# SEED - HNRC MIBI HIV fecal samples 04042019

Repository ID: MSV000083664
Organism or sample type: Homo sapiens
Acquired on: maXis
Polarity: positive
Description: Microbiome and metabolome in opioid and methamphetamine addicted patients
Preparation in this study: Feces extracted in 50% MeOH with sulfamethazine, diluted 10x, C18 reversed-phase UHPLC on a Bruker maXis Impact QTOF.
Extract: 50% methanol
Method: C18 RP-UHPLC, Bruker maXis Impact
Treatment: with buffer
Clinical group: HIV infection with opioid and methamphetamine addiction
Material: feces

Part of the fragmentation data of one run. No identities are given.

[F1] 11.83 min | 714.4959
[209.121,5];
[233.191,11];
[277.214,21];
[287.195,21];
[363.177,7];
[451.230,15];
[493.316,5];
[495.262,6];
[496.262,5];
[537.335,11];
[581.364,28];
[582.366,12];
[625.390,36];
[626.404,12];
[643.532,8];
[651.532,34];
[669.425,27];
[670.427,10];
[711.607,6];
[714.497,1000]

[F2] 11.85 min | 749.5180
[233.192,21];
[277.221,21];
[451.227,13];
[495.259,13];
[537.346,12];
[538.344,14];
[581.364,21];
[582.366,12];
[625.391,21];
[669.415,38];
[670.422,24];
[711.395,14];
[713.440,12];
[714.493,22];
[746.559,25];
[747.539,22];
[749.518,1000]

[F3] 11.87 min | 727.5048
[233.187,13];
[254.214,19];
[277.216,17];
[451.227,13];
[474.340,9];
[537.339,11];
[581.361,22];
[582.367,18];
[625.397,28];
[669.419,29];
[670.426,16];
[685.440,19];
[686.451,15];
[692.475,9];
[713.443,15];
[714.445,12];
[727.504,1000]

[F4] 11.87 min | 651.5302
[283.222,73];
[287.156,52];
[287.196,862];
[288.201,197];
[297.240,48];
[335.248,47];
[349.270,28];
[381.255,46];
[409.304,106];
[519.470,81];
[605.487,36];
[649.456,28];
[651.529,1000]

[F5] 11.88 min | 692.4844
[233.192,21];
[287.198,36];
[288.201,14];
[309.237,53];
[321.243,16];
[323.252,36];
[361.266,36];
[363.283,31];
[375.277,20];
[377.301,22];
[407.276,27];
[421.290,34];
[463.355,30];
[465.374,27];
[537.347,21];
[538.349,16];
[557.491,40];
[558.498,14];
[581.365,64];
[582.363,20];
[625.397,24];
[625.512,120];
[626.519,49];
[644.504,14];
[669.407,16];
[689.509,161];
[690.510,91];
[692.484,1000]

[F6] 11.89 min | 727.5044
[233.189,15];
[234.196,11];
[277.219,21];
[278.218,11];
[493.309,14];
[537.348,27];
[581.367,40];
[625.393,17];
[626.402,15];
[669.408,23];
[670.415,11];
[685.435,36];
[686.426,14];
[692.481,13];
[713.445,17];
[714.446,14];
[727.504,1000]

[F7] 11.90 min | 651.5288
[283.225,104];
[287.196,627];
[288.213,45];
[312.256,34];
[335.257,35];
[519.469,101];
[520.481,37];
[581.366,34];
[648.440,44];
[649.460,80];
[649.552,40];
[651.531,1000]

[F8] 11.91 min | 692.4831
[149.098,11];
[165.091,14];
[287.190,25];
[309.238,34];
[323.252,31];
[337.264,11];
[361.267,22];
[362.273,15];
[363.280,32];
[375.286,17];
[407.277,27];
[408.278,16];
[463.357,34];
[493.314,15];
[537.342,16];
[557.485,29];
[558.488,27];
[581.368,42];
[625.393,44];
[625.518,94];
[626.398,17];
[626.524,22];
[627.520,12];
[643.505,15];
[669.422,21];
[689.508,117];
[690.515,71];
[692.483,1000]

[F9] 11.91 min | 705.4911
[227.037,20];
[233.191,27];
[277.215,40];
[301.214,32];
[355.072,29];
[359.037,18];
[403.258,27];
[474.339,17];
[537.342,39];
[581.369,34];
[625.392,48];
[626.387,22];
[703.528,21];
[705.491,1000]

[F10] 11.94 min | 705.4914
[277.219,44];
[301.212,19];
[355.069,18];
[356.071,18];
[357.068,18];
[403.254,16];
[451.230,21];
[537.341,44];
[538.342,20];
[581.366,19];
[625.391,46];
[651.531,25];
[659.492,22];
[669.419,18];
[703.511,23];
[705.492,1000]

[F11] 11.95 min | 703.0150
[233.190,600];
[277.220,515];
[301.213,861];
[355.073,709];
[403.247,467];
[581.366,836];
[625.388,1000];
[669.423,849];
[700.485,473]

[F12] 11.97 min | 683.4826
[327.232,56];
[625.519,144];
[680.528,54];
[683.479,1000]
